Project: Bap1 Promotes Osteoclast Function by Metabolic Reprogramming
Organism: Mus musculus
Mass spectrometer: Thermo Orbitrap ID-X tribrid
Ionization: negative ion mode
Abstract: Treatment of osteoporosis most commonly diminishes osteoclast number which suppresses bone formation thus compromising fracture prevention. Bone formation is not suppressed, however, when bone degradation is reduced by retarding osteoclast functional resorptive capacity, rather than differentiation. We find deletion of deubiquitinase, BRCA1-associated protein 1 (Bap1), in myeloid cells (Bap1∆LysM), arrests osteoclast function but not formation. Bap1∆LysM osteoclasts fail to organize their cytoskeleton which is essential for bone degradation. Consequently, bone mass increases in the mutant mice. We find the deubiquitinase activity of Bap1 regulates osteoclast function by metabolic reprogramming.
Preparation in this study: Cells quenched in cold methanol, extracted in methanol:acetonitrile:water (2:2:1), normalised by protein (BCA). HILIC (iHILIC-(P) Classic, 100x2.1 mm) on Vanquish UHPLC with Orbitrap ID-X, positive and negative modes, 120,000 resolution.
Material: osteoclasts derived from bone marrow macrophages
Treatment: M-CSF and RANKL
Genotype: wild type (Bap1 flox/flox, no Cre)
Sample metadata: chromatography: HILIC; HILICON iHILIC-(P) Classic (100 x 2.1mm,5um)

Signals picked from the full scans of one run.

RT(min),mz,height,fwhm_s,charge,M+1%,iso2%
9.36,93.019,3.9e3,27,-,-,-
9.36,165.067,2.2e3,25,-,-,-
9.36,103.015,2.1e3,172,-,-,-
9.36,630.062,2.0e3,6,-,-,-
9.36,160.052,1.2e3,19,-,-,-
9.46,96.960,2.9e4,42,-,-,-
9.46,130.087,1.9e4,11,-,-,-
9.46,101.024,1.2e4,11,-,-,-
9.46,86.975,9.0e3,8,-,-,-
9.46,330.911,4.9e3,40,-,-,-
9.46,170.997,4.1e3,74,-,-,-
9.46,294.890,3.4e3,57,-,-,-
9.46,156.942,2.7e3,8,-,-,-
9.46,394.872,1.9e3,15,-,-,-
9.46,236.920,1.8e3,19,-,-,-
9.46,192.911,1.4e3,101,-,-,-
9.46,271.228,1.2e3,42,-,-,-
9.46,243.124,1.2e3,63,-,-,-
9.49,194.906,2.7e4,13,-,-,-
9.49,123.902,1.6e4,40,-,-,-
9.49,126.905,1.0e4,82,-,-,-
9.49,252.934,9.3e3,86,-,-,-
9.49,312.901,5.1e3,50,-,-,-
9.49,141.021,3.8e3,69,-,-,-
9.49,147.030,3.2e3,17,-,-,-
9.49,108.045,2.4e3,188,-,-,-
9.49,133.052,1.7e3,44,-,-,-
9.49,260.920,1.7e3,36,-,-,-
9.49,230.914,1.6e3,82,-,-,-
9.49,122.036,1.5e3,44,-,-,-
9.52,116.928,2.2e4,15,-,-,-
9.52,394.885,7.2e3,38,-,-,-
9.52,212.913,4.1e3,199,-,-,-
9.52,160.949,3.5e3,84,-,-,-
9.52,198.954,3.2e3,189,-,-,-
9.52,436.841,1.9e3,31,-,-,-
9.52,388.876,1.5e3,54,-,-,-
9.55,111.020,7.9e3,57,-,-,-
9.55,200.953,7.6e3,187,-,-,-
9.55,174.952,4.7e3,36,-,-,-
9.55,237.908,2.8e3,11,-,-,-
9.55,115.076,2.2e3,90,-,-,-
9.55,724.833,1.5e3,29,-,-,-
9.55,128.072,1.5e3,31,-,-,-
9.55,154.051,1.5e3,29,-,-,-
9.55,550.832,1.4e3,48,-,-,-
9.55,152.072,1.2e3,109,-,-,-
9.58,88.004,8.3e3,59,-,-,-
9.62,99.020,1.7e4,13,-,-,-
9.62,87.009,1.5e4,40,-,-,-
9.62,97.041,9.3e3,181,-,-,-
9.62,96.977,6.5e3,23,-,-,-
9.62,122.036,1.6e3,33,-,-,-
9.62,267.233,1.3e3,72,-,-,-
9.65,116.928,1.9e4,25,-,-,-
9.65,101.024,1.3e4,19,-,-,-
9.65,174.962,3.5e3,40,-,-,-
9.65,155.071,2.2e3,218,-,-,-
9.68,121.041,1.5e4,15,-,-,-
9.68,86.975,9.3e3,13,-,-,-
9.71,98.025,2.2e4,17,-,-,-
9.71,166.054,1.3e4,15,-,-,-
9.71,91.040,1.0e4,15,-,-,-
9.71,372.890,2.1e3,17,-,-,-
9.71,270.926,2.1e3,50,-,-,-
9.71,592.831,1.8e3,58,-,-,-
9.71,248.974,1.6e3,149,-,-,-
9.71,614.813,1.3e3,33,-,-,-
9.71,205.832,1.3e3,25,-,-,-
9.74,570.848,2.9e3,25,-,-,-
9.74,135.945,2.6e3,38,-,-,-
9.74,235.923,2.5e3,107,-,-,-
9.74,336.845,2.1e3,31,-,-,-
9.74,153.067,2.0e3,13,-,-,-
9.74,241.003,1.8e3,12,-,-,-
9.74,358.838,1.8e3,31,-,-,-
9.74,594.793,1.6e3,44,-,-,-
9.78,130.087,1.9e4,21,-,-,-
9.78,114.936,6.7e3,86,-,-,-
9.78,327.840,5.3e3,38,2,32,-
9.78,317.860,2.7e3,38,-,-,-
9.78,134.061,1.6e3,25,-,-,-
9.81,196.976,5.5e3,10,-,-,-
9.87,101.025,1.2e4,11,-,-,-
9.90,86.975,8.0e3,36,-,-,-
9.90,134.036,2.3e3,52,-,-,-
9.94,392.877,3.7e3,40,-,-,-
9.94,120.067,2.5e3,281,-,-,-
9.94,297.244,2.2e3,88,-,-,-
9.97,130.087,2.1e4,10,-,-,-
9.97,116.928,1.8e4,6,-,-,-
9.97,100.986,1.7e4,13,-,-,-
9.97,87.009,1.5e4,35,-,-,-
9.97,96.977,5.1e3,8,-,-,-
9.97,178.915,2.2e3,31,-,-,-
9.97,572.813,1.5e3,92,-,-,-
9.97,232.925,1.4e3,59,-,-,-
10.00,96.960,1.7e4,10,-,-,-
10.00,173.495,4.3e3,38,-,-,-
10.00,278.887,1.6e3,35,-,-,-
10.00,594.796,1.5e3,19,-,-,-
10.00,178.928,1.3e3,15,-,-,-
10.00,270.102,1.2e3,38,-,-,-
10.03,87.009,1.5e4,12,-,-,-
10.03,111.020,8.1e3,15,-,-,-
10.03,548.868,5.4e3,44,-,-,-
10.03,159.103,1.5e3,33,-,-,-
10.03,159.114,1.3e3,12,-,-,-
10.06,154.942,1.2e3,188,-,-,-
10.10,105.936,8.1e3,67,-,-,-
10.10,160.025,2.3e3,21,-,-,-
10.10,188.939,1.4e3,29,-,-,-
10.13,194.906,2.5e4,12,-,-,-
10.13,96.970,1.8e4,23,-,-,-
10.13,155.002,1.2e4,114,-,-,-
10.13,394.884,8.4e3,90,-,-,-
10.13,97.041,8.3e3,15,-,-,-
10.13,272.883,2.4e3,46,-,-,-
10.13,163.061,1.4e3,63,-,-,-
10.13,158.061,1.3e3,38,-,-,-
10.13,224.983,1.2e3,126,-,-,-
10.16,116.928,2.4e4,27,-,-,-
10.16,372.903,1.5e4,107,-,-,-
10.16,166.054,1.4e4,112,1,7,-
10.16,144.975,1.4e4,40,-,-,-
10.16,235.954,3.9e3,33,-,-,-
10.16,147.030,3.8e3,25,-,-,-
10.16,570.849,3.6e3,31,-,-,-
10.16,141.021,3.3e3,13,-,-,-
10.16,416.867,3.2e3,65,-,-,-
10.16,195.906,3.2e3,90,-,-,-
10.16,236.931,2.5e3,38,-,-,-
10.16,154.087,2.2e3,111,-,-,-
10.16,138.020,1.5e3,35,-,-,-
10.16,186.114,1.4e3,109,-,-,-
10.16,153.067,1.4e3,10,-,-,-
10.16,410.859,1.3e3,67,-,-,-
10.19,278.942,2.7e3,23,-,-,-
10.19,74.994,2.3e3,12,-,-,-
10.19,216.934,1.4e3,15,-,-,-
10.22,107.934,4.5e3,226,-,-,-
10.22,174.964,1.8e3,60,-,-,-
10.22,242.176,1.6e3,94,-,-,-
10.22,133.052,1.5e3,12,-,-,-
10.26,96.960,2.0e4,17,-,-,-
10.26,436.839,5.2e3,15,-,-,-
10.29,158.925,2.9e4,10,-,-,-
10.29,96.960,2.5e4,8,-,-,-
10.29,260.874,2.1e4,13,-,-,-
10.29,78.959,6.9e3,12,-,-,-
10.29,436.838,6.6e3,12,-,-,-
10.29,414.857,5.1e3,13,-,-,-
10.29,156.950,3.5e3,56,-,-,-
10.29,274.882,3.4e3,23,-,-,-
10.29,458.819,3.2e3,13,-,-,-
10.29,282.856,3.1e3,13,-,-,-
10.29,316.869,2.9e3,8,-,-,-
10.29,144.045,2.4e3,104,-,-,-
10.29,648.871,1.9e3,12,-,-,-
10.29,218.899,1.8e3,36,-,-,-
10.29,612.804,1.7e3,12,-,-,-
10.29,590.820,1.6e3,12,-,-,-
10.29,342.316,1.3e3,42,-,-,-
10.32,458.822,2.9e3,13,-,-,-
10.32,480.803,2.0e3,12,-,-,-
10.35,93.001,2.0e4,12,-,-,-
10.35,323.146,5.0e3,15,-,-,-
10.35,100.004,2.2e3,199,-,-,-
10.35,276.848,1.5e3,12,-,-,-
10.35,456.813,1.3e3,12,-,-,-
10.35,236.920,1.3e3,31,-,-,-
10.38,96.970,1.7e4,10,-,-,-
10.38,116.035,1.5e4,63,-,-,-
10.38,141.021,3.4e3,10,-,-,-
10.38,155.083,1.3e3,193,-,-,-
10.38,68.996,1.3e3,88,-,-,-
10.45,67.030,1.4e3,96,-,-,-
10.48,145.098,1.9e4,13,-,-,-
10.48,105.936,8.7e3,38,-,-,-
10.48,114.056,5.6e3,13,-,-,-
10.48,93.019,4.6e3,48,-,-,-
10.48,343.044,4.6e3,13,-,-,-
10.48,365.026,1.8e3,12,-,-,-
10.48,213.150,1.3e3,152,-,-,-
10.51,548.869,6.1e3,17,-,-,-
10.54,112.052,2.3e4,8,-,-,-
10.54,86.975,8.1e3,10,-,-,-
10.54,173.497,3.9e3,13,-,-,-
10.54,214.833,2.0e3,146,-,-,-
10.58,123.902,1.7e4,46,-,-,-
10.58,101.024,1.5e4,10,-,-,-
10.58,155.002,1.2e4,27,-,-,-
10.58,111.020,8.1e3,29,-,-,-
10.58,90.010,7.1e3,206,-,-,-
10.58,526.887,3.5e3,27,-,-,-
10.58,592.831,2.3e3,21,-,-,-
10.58,212.835,2.2e3,122,-,-,-
10.58,151.040,1.7e3,60,-,-,-
10.58,154.026,1.3e3,12,-,-,-
10.58,614.811,1.3e3,17,-,-,-
10.58,171.031,1.3e3,50,-,-,-
10.58,494.845,1.3e3,10,-,-,-
10.58,255.225,1.2e3,21,-,-,-
10.61,128.035,3.2e4,80,-,-,-
10.61,83.025,3.0e4,152,1,4,-
10.61,98.025,2.8e4,104,1,6,3
10.61,95.980,1.1e4,85,-,-,-
10.61,526.885,4.1e3,27,-,-,-
10.61,570.849,3.1e3,23,-,-,-
10.61,133.052,2.1e3,23,-,-,-
10.61,117.046,1.4e3,21,-,-,-
10.61,312.913,1.4e3,88,-,-,-
10.61,267.233,1.3e3,19,-,-,-
10.61,153.067,1.2e3,81,-,-,-
10.64,235.954,7.5e3,58,-,-,-
10.64,114.936,5.3e3,15,-,-,-
10.64,93.019,4.0e3,11,-,-,-
10.64,241.217,3.7e3,195,-,-,-
10.64,294.179,3.1e3,178,-,-,-
10.64,122.044,1.5e3,80,-,-,-
10.64,143.046,1.3e3,75,-,-,-
10.64,152.035,1.3e3,67,-,-,-
10.67,123.902,1.6e4,8,-,-,-
10.67,156.945,1.1e4,19,-,-,-
10.67,166.051,1.6e3,36,-,-,-
10.67,138.987,1.4e3,77,-,-,-
10.70,178.060,6.0e3,15,-,-,-
10.70,112.999,3.1e3,178,-,-,-
10.70,107.050,2.1e3,77,-,-,-
10.70,151.043,1.7e3,94,-,-,-
10.74,318.858,1.3e4,10,-,-,-
10.74,86.975,6.6e3,17,-,-,-
10.74,96.977,6.2e3,81,-,-,-
10.74,158.925,5.8e3,11,-,-,-
10.74,173.496,4.4e3,35,-,-,-
10.74,195.086,4.1e3,15,-,-,-
10.74,147.030,3.7e3,73,-,-,-
10.74,118.041,3.6e3,113,-,-,-
10.74,525.033,2.5e3,15,-,-,-
10.74,124.052,2.0e3,79,-,-,-
10.74,172.063,1.8e3,56,-,-,-
10.74,568.995,1.6e3,17,-,-,-
10.74,133.052,1.6e3,13,-,-,-
10.74,243.124,1.4e3,52,-,-,-
10.74,722.978,1.2e3,13,-,-,-
10.77,99.020,2.3e4,73,-,-,-
10.77,293.176,1.8e4,191,-,-,-
10.77,154.947,6.8e3,81,-,-,-
10.77,371.050,5.8e3,13,-,-,-
10.77,155.046,3.4e3,178,-,-,-
10.77,547.016,2.9e3,15,-,-,-
10.77,156.078,2.6e3,10,-,-,-
10.77,87.020,1.9e3,113,-,-,-
10.77,174.101,1.4e3,11,-,-,-
10.77,235.079,1.3e3,17,-,-,-
10.80,141.021,3.7e3,46,-,-,-
10.80,130.041,3.0e3,82,-,-,-
10.80,393.032,2.5e3,13,-,-,-
10.80,174.041,1.7e3,102,-,-,-
10.80,111.045,1.4e3,65,-,-,-
10.80,144.020,1.3e3,63,-,-,-
10.83,172.958,7.6e3,77,-,-,-
10.83,151.061,1.6e3,80,-,-,-
10.83,132.012,1.4e3,29,-,-,-
10.86,121.041,1.7e4,15,-,-,-
10.86,145.052,2.0e3,38,-,-,-
10.90,144.975,1.4e4,12,-,-,-
10.93,112.052,2.3e4,58,-,-,-
10.93,130.087,2.1e4,8,-,-,-
10.93,134.047,1.9e4,79,-,-,-
10.93,123.902,1.7e4,6,-,-,-
10.93,101.024,1.6e4,19,1,6,-
10.93,178.051,1.3e4,31,-,-,-
10.93,115.051,1.0e4,65,-,-,-
10.93,88.004,8.7e3,31,-,-,-
10.93,217.108,1.2e3,29,-,-,-
10.96,199.134,1.7e3,65,-,-,-
10.96,90.028,1.3e3,242,-,-,-
10.99,91.040,1.1e4,23,-,-,-
10.99,126.905,9.3e3,29,-,-,-
10.99,105.936,7.9e3,17,-,-,-
11.02,114.936,5.5e3,33,-,-,-
11.06,123.902,1.6e4,19,-,-,-
11.06,135.045,8.2e3,260,-,-,-
11.06,156.950,3.5e3,42,-,-,-
11.09,398.825,5.2e3,12,-,-,-
11.09,274.916,2.3e3,54,-,-,-
11.09,258.882,2.0e3,37,-,-,-
11.09,196.867,1.9e3,87,-,-,-
11.09,278.888,1.7e3,52,-,-,-
11.09,135.056,1.2e3,50,-,-,-
11.12,172.098,1.4e3,48,-,-,-
11.12,232.925,1.4e3,44,-,-,-
11.12,165.041,1.3e3,104,-,-,-
11.15,87.009,1.7e4,12,-,-,-
11.15,87.004,2.5e3,48,-,-,-
11.15,272.883,2.2e3,27,-,-,-
11.15,132.057,2.2e3,107,-,-,-
11.15,142.041,2.2e3,199,-,-,-
11.15,156.041,1.9e3,65,-,-,-
11.15,199.957,1.5e3,33,-,-,-
11.19,116.928,1.7e4,31,-,-,-
11.19,121.041,1.6e4,15,-,-,-
11.19,105.936,8.9e3,19,-,-,-
11.19,173.495,4.3e3,27,-,-,-
11.19,93.019,3.5e3,19,-,-,-
11.19,132.982,1.6e3,119,-,-,-
11.22,90.971,4.9e3,210,-,-,-
11.22,195.906,2.6e3,46,-,-,-
11.22,159.031,1.7e3,38,-,-,-
11.22,133.052,1.7e3,21,-,-,-
11.22,410.859,1.6e3,40,-,-,-
11.25,160.061,1.3e3,119,-,-,-
11.28,87.009,1.5e4,8,-,-,-
11.28,97.041,8.5e3,17,-,-,-
11.28,78.959,4.4e3,12,-,-,-
11.28,158.082,2.8e3,206,-,-,-
11.28,526.885,2.5e3,25,-,-,-
11.28,68.996,1.4e3,62,-,-,-
11.28,276.932,1.3e3,65,-,-,-
11.28,432.841,1.3e3,44,-,-,-
11.31,82.041,8.1e3,17,-,-,-
11.31,126.056,2.1e3,129,-,-,-
11.31,138.056,1.7e3,31,-,-,-
11.31,594.793,1.5e3,50,-,-,-
11.35,116.035,1.5e4,44,1,7,-
11.38,256.906,2.8e3,54,-,-,-
11.38,185.155,1.4e3,83,-,-,-
11.38,133.052,1.4e3,23,-,-,-
11.38,238.109,1.3e3,40,-,-,-
11.41,89.024,3.1e4,104,-,-,-
11.41,83.025,3.1e4,65,-,-,-
11.41,121.041,1.6e4,19,-,-,-
11.41,97.041,9.9e3,68,-,-,-
11.41,548.868,3.9e3,13,-,-,-
11.41,394.872,1.9e3,54,-,-,-
11.41,203.834,1.3e3,31,-,-,-
11.44,105.936,9.0e3,64,-,-,-
11.44,478.791,2.5e3,10,-,-,-
11.47,114.936,4.6e3,8,-,-,-
11.47,111.056,2.9e3,206,-,-,-
11.47,140.035,2.4e3,165,-,-,-
11.47,636.793,1.9e3,17,-,-,-
11.47,249.877,1.7e3,10,-,-,-
11.47,157.062,1.3e3,13,-,-,-
11.47,141.056,1.2e3,46,-,-,-
11.51,394.884,9.4e3,50,-,-,-
11.51,173.496,4.5e3,23,-,-,-
11.51,570.849,3.1e3,15,-,-,-
11.51,174.952,2.9e3,23,-,-,-
11.51,374.879,2.0e3,52,-,-,-
11.51,213.186,1.5e3,86,-,-,-
11.51,108.020,1.4e3,17,-,-,-
11.54,166.957,1.1e4,15,-,-,-
11.54,82.041,9.5e3,29,-,-,-
11.54,416.867,6.7e3,40,-,-,-
11.54,174.961,4.5e3,37,-,-,-
11.54,174.962,3.8e3,12,-,-,-
11.54,156.950,2.8e3,33,-,-,-
11.54,592.832,2.4e3,25,-,-,-
11.54,494.844,1.5e3,42,-,-,-
11.54,156.030,1.4e3,48,-,-,-
11.57,156.951,1.5e3,13,-,-,-
11.60,91.030,1.4e4,19,-,-,-
11.60,91.040,1.1e4,23,-,-,-
11.60,162.960,9.0e3,8,-,-,-
11.60,234.936,8.1e3,85,-,-,-
11.60,185.118,2.4e3,62,-,-,-
11.60,137.024,2.4e3,234,-,-,-
11.60,438.848,2.2e3,19,-,-,-
11.60,274.887,1.7e3,42,-,-,-
11.60,152.046,1.5e3,79,-,-,-
11.60,162.056,1.3e3,83,-,-,-
11.63,99.007,1.2e4,8,-,-,-
11.63,216.925,9.5e3,87,-,-,-
11.63,96.978,6.1e3,27,-,-,-
11.63,119.025,5.5e3,131,-,-,-
11.63,171.103,5.1e3,289,-,-,-
11.63,93.019,3.9e3,29,-,-,-
11.63,430.849,3.8e3,12,-,-,-
11.63,340.916,3.4e3,12,-,-,-
11.63,141.020,3.2e3,27,-,-,-
11.63,300.924,2.4e3,23,-,-,-
11.63,460.831,2.1e3,8,-,-,-
11.63,213.113,1.5e3,119,-,-,-
11.63,160.052,1.2e3,92,-,-,-
11.67,87.009,1.8e4,12,-,-,-
11.67,256.960,3.3e3,19,-,-,-
11.67,470.841,2.1e3,15,-,-,-
11.67,256.918,1.8e3,17,-,-,-
11.67,133.052,1.8e3,15,-,-,-
11.67,298.865,1.8e3,10,-,-,-
11.67,121.031,1.7e3,73,-,-,-
11.70,204.970,2.2e4,17,-,-,-
11.70,94.983,1.8e3,17,-,-,-
11.70,512.853,1.6e3,13,-,-,-
11.73,280.921,3.1e3,39,-,-,-
11.73,264.926,1.5e3,21,-,-,-
11.73,118.009,1.4e3,14,-,-,-
11.76,147.963,1.7e4,6,-,-,-
